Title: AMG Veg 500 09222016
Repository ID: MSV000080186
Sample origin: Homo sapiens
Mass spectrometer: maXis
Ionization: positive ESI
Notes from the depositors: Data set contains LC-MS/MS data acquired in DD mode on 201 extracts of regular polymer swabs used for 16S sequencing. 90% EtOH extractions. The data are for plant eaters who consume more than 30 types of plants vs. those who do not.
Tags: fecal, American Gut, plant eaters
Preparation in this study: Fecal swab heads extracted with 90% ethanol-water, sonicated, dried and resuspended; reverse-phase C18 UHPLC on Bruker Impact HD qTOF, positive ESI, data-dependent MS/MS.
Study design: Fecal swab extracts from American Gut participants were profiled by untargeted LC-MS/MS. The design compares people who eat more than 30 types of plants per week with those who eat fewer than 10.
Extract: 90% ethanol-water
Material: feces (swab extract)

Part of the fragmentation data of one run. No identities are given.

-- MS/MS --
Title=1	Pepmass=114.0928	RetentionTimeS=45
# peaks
79.0591   5 | 90.9486   14 |
96.0827   2 | 97.0649   3 |
108.9577   4 | 114.0929   100

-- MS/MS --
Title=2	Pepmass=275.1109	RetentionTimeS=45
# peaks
129.1014   6 | 133.0866   13 |
135.1182   5 | 150.9647   4 |
152.0490   5 | 157.0522   5 |
179.0605   6 | 185.0156   5 |
186.1157   4 | 193.0422   8 |
202.7923   7 | 212.1723   6 |
212.9175   4 | 214.8294   2 |
228.0111   5 | 229.9885   5 |
234.0141   5 | 245.0157   3 |
245.9722   4 | 252.9233   8 |
253.8741   4 | 259.1170   5 |
270.8677   5 | 273.0764   5 |
275.1134   100

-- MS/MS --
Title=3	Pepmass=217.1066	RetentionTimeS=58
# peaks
113.9680   11 | 123.0232   11 |
131.9737   15 | 150.9410   14 |
155.0695   23 | 156.9814   14 |
159.0098   8 | 170.9642   10 |
172.1359   13 | 217.1056   100

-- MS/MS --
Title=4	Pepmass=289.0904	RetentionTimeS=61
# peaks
90.9491   8 | 100.0774   6 |
129.0725   9 | 143.0884   10 |
144.1046   12 | 175.1481   5 |
199.9997   8 | 211.0675   7 |
226.2133   7 | 226.8939   7 |
266.9171   7 | 281.1053   6 |
281.9128   5 | 289.0877   100

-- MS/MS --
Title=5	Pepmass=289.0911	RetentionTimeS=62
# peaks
84.0798   2 | 85.1045   7 |
146.0433   8 | 155.9916   6 |
160.9904   5 | 178.9492   10 |
200.1565   5 | 208.9736   6 |
213.9847   5 | 225.0297   7 |
227.2036   5 | 237.0444   6 |
239.0763   6 | 243.9202   3 |
248.9026   5 | 249.0437   5 |
263.8686   8 | 281.0271   5 |
289.0911   100

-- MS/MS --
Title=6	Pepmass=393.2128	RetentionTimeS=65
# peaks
79.0564   6 | 118.9995   8 |
124.1259   7 | 134.9736   10 |
142.0096   8 | 149.0096   8 |
149.0308   8 | 150.0298   7 |
152.9966   11 | 184.9702   9 |
189.0362   9 | 194.9904   8 |
196.0982   9 | 199.0645   7 |
217.0922   11 | 221.9297   9 |
223.9935   8 | 227.0551   8 |
266.8846   9 | 269.0949   10 |
294.8643   9 | 295.1328   12 |
303.2147   8 | 307.1381   8 |
308.1417   11 | 309.2819   8 |
327.1753   18 | 329.1736   8 |
332.8268   9 | 344.3501   10 |
345.2071   14 | 347.1892   47 |
359.0594   10 | 363.1999   8 |
370.2101   7 | 393.2081   100

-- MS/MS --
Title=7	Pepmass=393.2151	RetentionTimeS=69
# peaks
150.0224   5 | 177.0542   8 |
179.0493   7 | 180.0127   6 |
185.9874   6 | 188.1327   6 |
193.0406   8 | 195.0091   6 |
196.0286   10 | 196.9910   8 |
217.9786   7 | 218.8773   5 |
219.0335   7 | 225.0626   8 |
229.1512   7 | 258.0385   7 |
277.0962   12 | 278.1551   5 |
289.1031   5 | 299.0241   6 |
307.1408   7 | 308.1442   6 |
309.9064   8 | 319.2274   7 |
327.1581   6 | 329.1838   17 |
330.1851   6 | 332.2349   9 |
345.1826   6 | 347.1840   24 |
348.1949   24 | 365.2097   10 |
370.2014   8 | 373.1942   7 |
375.8460   7 | 393.2136   100

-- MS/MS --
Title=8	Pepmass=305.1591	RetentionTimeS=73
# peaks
117.0619   9 | 156.9951   7 |
207.0443   9 | 224.1439   8 |
227.8824   9 | 235.0476   11 |
239.8649   6 | 253.0018   6 |
263.9068   13 | 264.8912   4 |
281.9206   7 | 282.9913   6 |
286.9210   6 | 303.1356   3 |
305.1573   100

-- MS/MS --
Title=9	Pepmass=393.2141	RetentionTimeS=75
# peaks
130.9784   9 | 140.9967   9 |
158.9705   15 | 167.0351   11 |
168.0823   10 | 177.1635   8 |
180.8735   14 | 183.0462   8 |
184.9934   8 | 187.0049   8 |
190.9494   6 | 191.0172   10 |
200.0869   9 | 204.0442   9 |
216.9974   10 | 222.9888   7 |
223.0637   10 | 235.9710   8 |
238.7925   6 | 250.0773   9 |
257.0845   7 | 270.0854   13 |
281.1742   6 | 307.1479   15 |
325.1558   11 | 327.1670   13 |
329.1819   12 | 345.1692   7 |
347.1830   7 | 347.2046   10 |
348.1729   10 | 349.8623   7 |
365.2002   8 | 370.7039   14 |
391.2679   12 | 393.2102   100

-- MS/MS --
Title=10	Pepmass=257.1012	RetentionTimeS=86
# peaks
83.0880   7 | 85.0959   11 |
89.0615   9 | 123.1150   12 |
140.0697   14 | 155.1271   5 |
177.1169   10 | 179.0031   10 |
193.9735   13 | 197.9061   13 |
209.8361   7 | 210.1828   14 |
210.9899   8 | 223.0106   11 |
229.0224   11 | 238.9275   11 |
249.1041   9 | 250.9481   6 |
250.9999   7 | 257.1042   100

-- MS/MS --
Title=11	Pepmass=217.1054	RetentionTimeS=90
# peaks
102.9711   9 | 111.0434   10 |
128.9516   7 | 134.9650   11 |
181.1245   11 | 193.1777   5 |
217.1086   100

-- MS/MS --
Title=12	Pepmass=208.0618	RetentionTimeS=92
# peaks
92.0510   3 | 116.0517   7 |
125.9896   4 | 144.0475   5 |
162.0552   100 | 163.0559   5 |
165.9633   3 | 190.0507   20 |
200.1300   4 | 202.9832   4 |
208.0631   19

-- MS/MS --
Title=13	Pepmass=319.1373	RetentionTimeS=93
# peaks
84.9620   9 | 137.0257   11 |
137.0609   8 | 139.0376   4 |
154.9805   11 | 159.0320   12 |
164.9182   9 | 178.9524   8 |
185.1415   6 | 186.9695   8 |
194.9755   20 | 197.0103   13 |
200.9770   16 | 203.1790   9 |
209.0144   8 | 211.9791   18 |
212.9855   25 | 214.9969   7 |
222.9964   8 | 224.9880   11 |
225.7850   5 | 252.0289   16 |
254.9839   8 | 258.9900   8 |
259.0745   10 | 277.0231   7 |
282.0323   21 | 285.8971   11 |
294.0520   7 | 295.0067   11 |
295.0302   13 | 306.8208   9 |
319.1349   100

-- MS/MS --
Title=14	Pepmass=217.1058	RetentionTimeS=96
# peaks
88.0345   18 | 88.9557   14 |
104.0726   15 | 131.9803   14 |
144.0474   14 | 165.0088   6 |
165.0817   14 | 174.0372   5 |
175.9845   19 | 180.1452   16 |
198.1849   14 | 210.9917   12 |
214.9599   13 | 217.1079   100

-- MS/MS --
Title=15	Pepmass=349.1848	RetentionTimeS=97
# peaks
80.9496   3 | 142.0688   4 |
146.0604   3 | 162.9695   4 |
169.0294   3 | 180.9798   3 |
214.9856   6 | 217.0707   3 |
217.9890   6 | 218.9656   4 |
219.9713   4 | 222.9754   6 |
227.9932   3 | 231.9896   4 |
236.0032   9 | 244.9770   5 |
252.0166   2 | 265.9767   3 |
287.0603   5 | 294.2967   6 |
298.9445   6 | 307.9886   12 |
308.9828   5 | 331.2058   4 |
337.9546   6 | 343.8008   3 |
344.0376   2 | 346.9680   2 |
347.1662   3 | 349.1825   100

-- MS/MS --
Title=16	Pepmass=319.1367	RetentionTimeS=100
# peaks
116.9713   11 | 119.0876   10 |
125.1338   15 | 144.9983   13 |
154.9845   5 | 179.9019   10 |
192.1769   7 | 200.9817   10 |
204.0256   16 | 211.9840   18 |
212.9836   11 | 223.2077   11 |
228.9814   9 | 236.9868   11 |
252.0184   11 | 254.9735   10 |
261.1300   10 | 267.8841   12 |
275.9591   7 | 294.0099   13 |
302.1974   7 | 307.1727   8 |
317.2071   6 | 319.1334   100

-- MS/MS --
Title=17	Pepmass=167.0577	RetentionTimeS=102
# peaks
84.9607   100 | 126.9601   9 |
136.9587   15 | 138.9875   16 |
143.9733   7 | 144.0005   10 |
148.0564   12 | 160.0539   11 |
162.0017   4

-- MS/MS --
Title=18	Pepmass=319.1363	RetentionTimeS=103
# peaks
120.9644   8 | 155.0833   11 |
179.8845   12 | 181.0921   10 |
189.0424   11 | 201.1197   3 |
209.9906   8 | 211.9715   11 |
212.0664   5 | 212.9881   11 |
217.0570   12 | 224.9825   6 |
227.0047   8 | 232.0676   6 |
242.0736   8 | 248.1805   10 |
254.9945   9 | 261.0056   10 |
272.9872   4 | 275.1468   7 |
278.9601   12 | 285.8822   10 |
298.0138   11 | 303.1439   10 |
317.2054   7 | 319.1397   100

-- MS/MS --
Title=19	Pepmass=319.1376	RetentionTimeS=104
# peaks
129.0510   15 | 168.9597   12 |
170.9638   9 | 178.9784   16 |
179.1331   16 | 196.0390   12 |
197.9974   8 | 200.9881   16 |
201.9436   5 | 225.9988   8 |
231.8820   11 | 242.9736   10 |
245.0528   7 | 254.9977   11 |
255.9238   8 | 261.1337   10 |
272.2011   15 | 273.0114   15 |
275.1114   7 | 280.9477   8 |
282.9286   12 | 291.0142   5 |
294.0361   7 | 294.9588   9 |
295.0210   13 | 301.1344   9 |
301.8097   12 | 315.1960   8 |
317.1557   13 | 319.1383   100

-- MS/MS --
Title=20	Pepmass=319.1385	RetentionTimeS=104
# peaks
91.0572   11 | 120.0820   7 |
121.1485   17 | 133.0866   11 |
133.1010   15 | 143.1187   13 |
155.9864   14 | 175.0830   15 |
185.1132   10 | 211.0062   7 |
212.9849   11 | 253.1377   10 |
257.0419   14 | 261.1296   19 |
261.7516   4 | 281.1823   7 |
287.8709   12 | 293.9021   9 |
301.9839   12 | 304.1255   14 |
312.9496   16 | 317.1083   9 |
317.2427   9 | 319.1367   100

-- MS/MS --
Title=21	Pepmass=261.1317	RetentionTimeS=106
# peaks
112.9680   63 | 130.0670   97 |
131.9737   34 | 166.9758   71 |
179.0488   100 | 194.0579   86 |
237.0068   74 | 254.8861   97 |
257.0439   80

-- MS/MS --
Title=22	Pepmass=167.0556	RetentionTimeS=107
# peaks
84.9615   100 | 102.9711   33 |
120.9629   4 | 120.9814   8 |
125.9860   26 | 138.9922   6 |
143.9967   44 | 148.9645   14 |
149.0443   8 | 162.0090   22 |
167.0564   7

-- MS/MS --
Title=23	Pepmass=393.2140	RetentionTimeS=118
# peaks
81.0718   10 | 118.9452   12 |
159.0378   16 | 177.1122   9 |
193.0216   13 | 205.0645   17 |
219.0722   21 | 237.0606   14 |
260.0505   10 | 263.9442   13 |
267.9726   18 | 269.0859   15 |
278.1009   11 | 284.1134   18 |
326.1501   11 | 327.1460   15 |
329.1771   12 | 331.8749   10 |
346.1839   11 | 346.8687   10 |
347.1851   12 | 365.2014   16 |
370.1884   8 | 391.1854   22 |
393.2121   100

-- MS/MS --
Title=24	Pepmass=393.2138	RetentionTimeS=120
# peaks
103.0607   10 | 118.9495   13 |
120.9811   10 | 126.9791   10 |
139.0052   8 | 145.9884   10 |
150.0381   11 | 153.0372   8 |
161.9607   8 | 167.0020   9 |
179.0258   9 | 191.0759   9 |
205.1042   11 | 267.0528   8 |
303.1615   8 | 311.1671   10 |
311.2346   4 | 326.8546   7 |
328.1804   7 | 329.1927   8 |
336.1800   7 | 347.1881   28 |
347.6988   4 | 357.2383   11 |
357.7858   11 | 363.2136   9 |
365.1912   6 | 366.2211   6 |
371.1895   10 | 372.7387   5 |
372.8787   8 | 389.9344   7 |
393.2093   100

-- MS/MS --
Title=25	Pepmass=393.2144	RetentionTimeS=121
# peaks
107.0549   6 | 113.9737   6 |
135.1178   8 | 139.0208   6 |
149.0266   8 | 151.0269   9 |
155.0171   5 | 167.0334   6 |
177.0529   7 | 194.9123   6 |
199.1626   8 | 203.0235   9 |
203.0529   7 | 225.0353   7 |
227.2039   13 | 252.8532   10 |
277.0892   7 | 281.0831   12 |
293.8713   10 | 308.8467   9 |
319.1782   5 | 323.1457   21 |
323.8726   3 | 336.1955   8 |
341.2667   7 | 347.1876   27 |
347.8476   10 | 348.1940   5 |
352.1928   13 | 355.9914   5 |
366.7851   7 | 368.0546   3 |
370.2088   3 | 372.7073   6 |
393.2117   100

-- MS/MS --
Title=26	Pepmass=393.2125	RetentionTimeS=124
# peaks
84.9631   9 | 131.9861   8 |
149.0231   6 | 159.9746   11 |
165.0587   10 | 167.0354   10 |
176.0192   5 | 176.8714   5 |
190.9624   12 | 201.0238   7 |
238.0728   7 | 249.0575   6 |
249.8106   6 | 279.9311   8 |
297.0031   5 | 300.0006   9 |
303.0126   6 | 307.1389   6 |
311.1694   6 | 313.1600   10 |
326.1471   6 | 327.1475   17 |
331.0030   9 | 332.8876   9 |
334.8602   12 | 335.8911   10 |
336.2016   7 | 342.9753   8 |
345.1999   11 | 347.1873   16 |
351.8830   7 | 359.8338   7 |
365.2025   14 | 368.1015   7 |
370.2110   9 | 393.2119   100

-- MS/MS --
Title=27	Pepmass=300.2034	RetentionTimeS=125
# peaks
89.0605   66 | 93.0742   6 |
102.0958   13 | 104.0474   10 |
131.0759   17 | 133.0860   41 |
143.0171   11 | 143.0876   9 |
149.9869   9 | 177.1216   10 |
179.1418   12 | 212.0376   8 |
235.2426   9 | 235.9191   6 |
239.1424   9 | 240.0212   10 |
240.2297   6 | 249.0479   12 |
251.9182   6 | 253.1721   8 |
264.9203   6 | 276.9897   6 |
279.1058   10 | 281.0645   6 |
283.1243   14 | 283.1750   100 |
284.1779   13

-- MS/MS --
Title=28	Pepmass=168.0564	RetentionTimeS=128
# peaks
84.9615   100 | 108.9147   9 |
115.9694   9 | 120.9816   13 |
126.1194   9 | 133.0126   15 |
133.0319   14 | 135.0477   17 |
143.9906   16 | 144.9711   10 |
148.0558   15 | 151.0245   23 |
155.0482   14 | 156.0735   16 |
163.9251   11 | 168.0557   37

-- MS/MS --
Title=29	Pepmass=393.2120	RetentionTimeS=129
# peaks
113.9773   2 | 121.0301   4 |
122.9733   2 | 132.0804   3 |
144.9984   3 | 149.0247   14 |
149.9429   3 | 153.0487   3 |
172.9875   3 | 181.0336   3 |
207.0452   2 | 209.0560   3 |
221.0086   2 | 222.0334   3 |
227.2030   2 | 255.0893   2 |
255.1931   3 | 261.0774   3 |
307.1346   3 | 327.1676   4 |
328.2438   5 | 336.1760   2 |
337.1730   3 | 345.1961   8 |
347.1870   8 | 349.1936   3 |
365.2137   3 | 369.0284   4 |
389.6665   3 | 390.0812   3 |
391.1618   2 | 391.1921   3 |
393.2122   100

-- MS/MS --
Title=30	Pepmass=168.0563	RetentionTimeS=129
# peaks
84.9608   51 | 93.0734   13 |
102.9721   14 | 109.1034   7 |
125.9865   21 | 126.0440   33 |
126.9714   10 | 139.0527   11 |
143.9984   14 | 149.0490   7 |
168.0554   100

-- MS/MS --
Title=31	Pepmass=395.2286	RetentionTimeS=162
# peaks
80.0560   9 | 87.0463   10 |
89.0609   100 | 90.0686   3 |
91.0573   4 | 102.0699   8 |
107.0738   5 | 124.0836   7 |
131.0736   6 | 133.0867   83 |
134.0934   4 | 144.0778   22 |
146.0992   9 | 155.1014   5 |
166.0905   18 | 168.1060   6 |
175.0947   7 | 177.1134   33 |
178.1163   6 | 188.1054   8 |
199.1245   4 | 215.0721   6 |
221.1367   12 | 222.1469   3 |
243.1504   3 | 283.1772   5 |
393.2106   28

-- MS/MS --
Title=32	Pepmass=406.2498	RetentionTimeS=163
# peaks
80.0564   20 | 87.0460   10 |
89.0610   100 | 90.0642   3 |
102.0696   23 | 107.0711   3 |
111.0741   4 | 124.0816   19 |
131.0713   4 | 133.0869   71 |
144.0809   3 | 146.0945   9 |
155.0994   11 | 166.0934   4 |
177.1141   23 | 221.1390   5 |
403.7137   4

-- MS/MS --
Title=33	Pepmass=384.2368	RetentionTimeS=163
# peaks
80.0556   14 | 87.0461   12 |
89.0613   100 | 90.0659   9 |
102.0678   19 | 111.0769   3 |
117.0954   6 | 124.0822   16 |
133.0867   65 | 134.0898   6 |
155.1002   4 | 177.1113   17 |
178.1185   5 | 221.1413   5 |
237.1557   3 | 381.6993   5

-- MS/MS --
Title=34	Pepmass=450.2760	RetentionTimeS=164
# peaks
80.0565   14 | 87.0457   12 |
89.0610   100 | 90.0642   7 |
102.0695   23 | 107.0714   4 |
111.0737   6 | 124.0816   21 |
131.0718   4 | 133.0870   81 |
134.0902   4 | 144.0782   6 |
146.0953   9 | 155.0999   17 |
164.1071   3 | 175.0977   3 |
177.1129   34 | 221.1418   4

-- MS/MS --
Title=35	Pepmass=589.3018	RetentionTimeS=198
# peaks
87.0479   6 | 89.0613   11 |
129.0733   6 | 133.0859   15 |
146.0962   13 | 177.1136   10 |
183.1387   7 | 184.1742   7 |
186.1212   8 | 189.1053   7 |
199.1286   6 | 211.1292   7 |
265.1378   6 | 285.1591   8 |
288.1520   6 | 299.1414   31 |
300.1417   6 | 302.1426   6 |
304.1769   7 | 318.1698   8 |
332.1733   14 | 333.1806   26 |
334.1844   12 | 346.1930   61 |
347.2051   6 | 348.2119   16 |
404.2000   7 | 405.2053   6 |
406.2107   16 | 421.2419   13 |
464.2161   54 | 465.2279   36 |
466.2323   24 | 586.8522   7 |
587.3070   28 | 589.3020   100

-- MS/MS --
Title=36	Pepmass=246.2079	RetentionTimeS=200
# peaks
115.0776   4 | 140.1095   4 |
141.0730   4 | 156.1794   5 |
162.0980   7 | 184.1709   100 |
185.1744   12 | 218.2107   23 |
244.0941   5

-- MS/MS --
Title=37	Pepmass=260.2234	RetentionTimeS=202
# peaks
85.0653   4 | 86.0619   12 |
97.0656   4 | 106.0922   4 |
113.0585   8 | 119.0885   4 |
156.1758   12 | 171.1240   4 |
198.1422   6 | 198.1855   100 |
199.0984   4 | 199.1943   18 |
200.1997   4 | 205.1533   5 |
218.2083   18 | 240.1730   6 |
241.1809   4 | 260.2221   23

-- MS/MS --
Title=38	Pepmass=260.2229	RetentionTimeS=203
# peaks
85.0664   4 | 86.0638   6 |
87.0674   4 | 156.1737   4 |
175.1485   3 | 198.0756   4 |
198.1851   100 | 199.1929   10 |
217.0574   4 | 218.2087   4 |
251.0900   4

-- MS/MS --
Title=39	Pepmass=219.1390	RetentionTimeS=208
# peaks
93.0727   9 | 107.0506   14 |
150.1054   11 | 157.0797   13 |
161.0665   13 | 163.0747   32 |
163.9973   10 | 164.0418   11 |
164.0853   31 | 172.1246   9 |
193.1589   11 | 193.9933   4 |
201.1221   10 | 202.2076   11 |
219.1400   100

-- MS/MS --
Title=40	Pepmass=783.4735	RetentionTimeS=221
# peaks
79.0525   1 | 87.0474   2 |
92.0616   1 | 143.0807   1 |
146.0949   1 | 169.0995   2 |
171.1384   8 | 172.1411   3 |
191.1857   1 | 199.1463   1 |
215.1275   3 | 226.1670   1 |
241.1779   2 | 245.2339   1 |
246.2102   1 | 252.0828   1 |
275.2157   1 | 283.1716   1 |
287.0565   1 | 323.2607   5 |
324.2647   3 | 369.1599   1 |
381.2767   1 | 424.1785   1 |
467.3138   1 | 479.2942   1 |
543.2512   1 | 583.2981   1 |
621.3549   1 | 779.5019   1 |
779.5384   1 | 780.4457   2 |
780.5303   1 | 781.4081   3 |
781.4519   2 | 783.4728   100
